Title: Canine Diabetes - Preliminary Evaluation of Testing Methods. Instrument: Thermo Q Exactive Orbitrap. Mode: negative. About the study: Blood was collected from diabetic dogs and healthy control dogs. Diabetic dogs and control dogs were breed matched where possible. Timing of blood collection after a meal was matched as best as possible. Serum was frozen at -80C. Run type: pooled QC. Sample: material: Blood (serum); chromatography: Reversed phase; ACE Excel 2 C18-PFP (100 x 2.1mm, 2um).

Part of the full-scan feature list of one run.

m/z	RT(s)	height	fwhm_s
289.0189	45	8.6e4	1
190.9991	45	6.9e4	2
249.0649	45	6.4e4	3
98.9665	45	6.1e4	4
173.9898	45	4.6e4	3
178.8782	45	4.3e4	2
290.0161	45	1.6e5	1
291.0121	45	1.3e5	1
274.9827	45	1.3e5	2
131.0132	45	1.1e5	2
362.0309	45	1.0e5	2
168.8500	45	9.7e4	3
230.9760	45	9.0e4	3
221.0089	45	5.6e4	2
248.9874	45	5.3e4	2
104.0206	45	4.8e4	2
142.9497	45	4.1e4	4
179.0061	45	4.0e4	2
244.0163	45	3.9e4	1
227.9958	45	3.9e4	2
157.9950	45	3.6e4	2
329.1101	45	1.9e5	2
297.0734	45	1.8e5	2
113.9880	45	1.3e5	3
175.0092	45	1.3e5	3
172.0058	45	1.2e5	4
273.9870	45	1.2e5	2
186.9696	45	1.2e5	2
219.9691	45	1.0e5	2
214.0140	45	9.4e4	2
148.8637	45	7.8e4	3
213.0180	45	7.4e4	2
200.0092	45	7.2e4	2
351.0920	45	5.9e4	3
158.9914	45	5.7e4	2
159.9935	45	5.6e4	2
232.0938	45	4.3e4	2
185.9728	45	4.3e4	2
102.0557	45	4.2e4	1
178.9976	45	4.0e4	2
